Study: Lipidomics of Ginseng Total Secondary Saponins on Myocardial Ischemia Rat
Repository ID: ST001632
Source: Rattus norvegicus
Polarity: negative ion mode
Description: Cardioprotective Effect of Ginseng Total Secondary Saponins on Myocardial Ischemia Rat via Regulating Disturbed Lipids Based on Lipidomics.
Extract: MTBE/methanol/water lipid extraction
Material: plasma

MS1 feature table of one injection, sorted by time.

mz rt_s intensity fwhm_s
568.102 546 2.4e3 9
568.039 546 2.1e3 11
568.108 546 2.1e3 12
568.122 546 2.0e3 11
568.652 546 1.9e3 7
568.683 546 1.9e3 15
569.438 546 1.9e3 12
567.911 546 1.6e3 10
612.388 547 5.8e3 17
610.418 547 5.7e3 11
568.192 547 3.4e3 11
1091.864 547 3.0e3 8
568.709 547 2.6e3 9
568.022 547 2.3e3 9
568.673 547 2.3e3 8
569.204 547 2.3e3 9
568.664 547 2.1e3 15
1091.303 547 1.9e3 6
568.814 547 1.7e3 11
568.050 547 1.6e3 19
568.113 548 3.4e3 7
1092.794 548 2.9e3 7
567.956 548 2.5e3 9
1092.839 548 2.3e3 8
568.029 548 2.1e3 9
568.066 548 1.9e3 10
568.754 548 1.8e3 11
567.921 548 1.7e3 11
568.808 548 1.7e3 15
1091.423 548 1.7e3 7
568.007 548 1.5e3 7
567.813 548 1.2e3 11
508.332 549 6.8e3 7
1092.810 549 3.9e3 6
1092.777 549 3.8e3 6
546.375 549 3.4e3 6
568.118 549 2.8e3 8
569.174 549 2.8e3 8
568.605 549 2.7e3 11
568.722 549 2.5e3 10
568.596 549 2.5e3 10
569.239 549 2.4e3 8
567.996 549 2.4e3 12
568.129 549 2.4e3 10
569.230 549 2.4e3 10
568.678 549 2.4e3 9
1091.451 549 2.3e3 11
568.731 549 2.3e3 9
1091.953 549 2.2e3 9
569.270 549 2.2e3 15
1092.853 549 2.1e3 11
568.687 549 2.1e3 10
1092.901 549 2.1e3 11
567.971 549 2.1e3 9
568.004 549 2.1e3 11
567.948 549 2.1e3 5
568.739 549 2.0e3 12
568.098 549 2.0e3 12
1091.381 549 1.9e3 8
568.778 549 1.8e3 12
568.745 549 1.7e3 9
568.767 549 1.6e3 7
568.761 549 1.6e3 10
567.748 549 1.5e3 9
567.835 549 1.5e3 9
568.074 549 1.5e3 18
567.885 549 1.5e3 12
1091.340 549 1.4e3 8
567.979 549 1.4e3 13
568.703 549 1.4e3 12
569.376 550 5.9e3 10
677.497 550 4.5e3 8
638.356 550 4.1e3 27
569.328 550 3.5e3 13
568.125 550 3.1e3 9
568.080 550 2.8e3 7
568.644 550 2.7e3 13
1092.883 550 2.6e3 10
568.133 550 2.4e3 9
569.273 550 2.4e3 11
568.045 550 2.3e3 7
568.657 550 2.3e3 12
568.013 550 2.2e3 8
569.251 550 2.1e3 10
568.110 550 1.9e3 9
568.093 550 1.6e3 11
569.053 550 1.6e3 7
568.960 550 1.5e3 18
1092.974 550 1.4e3 6
567.902 550 1.2e3 8
794.592 551 4.1e3 9
568.531 551 2.9e3 12
568.152 551 2.3e3 15
568.695 551 2.2e3 11
626.321 553 5.0e3 6
762.515 553 2.3e3 22
561.334 553 1.7e3 8
548.297 554 4.8e3 4
508.333 554 4.5e3 4
791.491 555 6.5e3 9
627.409 555 5.8e3 11
961.628 555 5.3e3 4
742.500 555 3.9e3 9
838.595 555 2.6e3 5
600.390 556 6.9e3 9
1071.663 556 3.3e3 7
704.337 557 5.5e3 11
584.350 559 3.5e3 7
611.368 559 3.2e3 7
534.357 561 3.7e3 7
594.365 562 1.8e3 5
582.368 569 2.8e3 11
584.385 569 2.7e3 12
939.646 569 1.2e3 12
650.366 570 6.3e3 15
730.408 572 2.9e3 4
620.394 575 2.0e3 8
655.474 576 5.5e3 4
522.357 576 2.5e3 7
651.369 576 1.9e3 10
864.613 577 7.2e3 5
464.315 577 3.2e3 12
572.349 578 2.1e3 15
607.474 585 7.6e3 5
629.456 585 4.5e3 4
714.412 585 3.5e3 4
826.599 585 1.8e3 5
981.741 586 2.9e3 4
627.410 588 6.1e3 13
949.673 588 5.7e3 14
540.332 588 3.3e3 26
610.419 589 7.6e3 9
600.391 589 6.0e3 10
677.498 589 5.2e3 9
939.644 589 4.5e3 8
966.663 589 4.1e3 8
1003.691 589 3.1e3 4
426.789 589 1.7e3 9
418.294 589 1.4e3 5
728.392 596 4.2e3 5
681.297 602 5.9e3 5
748.374 602 5.6e3 4
664.381 604 3.9e3 8
568.354 607 1.0e3 13
782.380 612 5.4e3 7
746.403 612 3.5e3 5
792.409 613 6.2e3 5
809.399 613 3.6e3 4
939.644 614 7.1e3 5
742.500 614 7.1e3 9
669.267 614 3.0e3 8
737.254 615 2.7e3 4
602.388 615 1.9e3 16
601.280 616 3.4e3 8
931.619 617 5.4e3 4
550.283 617 4.1e3 5
524.277 622 7.6e3 7
648.425 622 3.5e3 5
600.391 624 6.3e3 9
966.664 624 4.7e3 8
838.594 624 4.0e3 11
426.789 624 2.0e3 7
939.645 625 4.9e3 7
610.419 625 4.3e3 5
677.498 625 2.9e3 11
610.410 626 3.1e3 8
608.431 627 5.0e3 7
494.362 627 2.5e3 4
479.321 629 5.0e3 8
996.672 631 6.6e3 4
524.278 631 4.8e3 5
799.430 632 7.4e3 4
636.426 632 2.3e3 4
568.363 635 5.9e3 28
836.566 635 1.2e3 16
634.447 638 4.7e3 5
663.474 639 3.8e3 4
692.413 648 2.1e3 4
577.375 650 5.7e3 7
836.568 651 1.2e3 11
923.509 656 3.0e3 7
698.418 658 4.3e3 12
939.644 659 4.3e3 7
600.391 659 4.0e3 12
677.498 659 2.5e3 11
627.410 660 6.2e3 11
744.424 660 4.5e3 8
950.677 660 3.1e3 7
726.449 661 7.7e3 4
621.438 661 4.1e3 5
772.455 662 6.1e3 5
789.446 662 4.6e3 9
610.446 664 3.6e3 8
853.551 664 1.0e3 10
713.458 666 1.2e3 16
636.462 667 4.0e3 5
852.459 678 6.6e3 5
1160.797 678 3.4e3 4
715.366 678 2.7e3 4
664.369 679 6.6e3 7
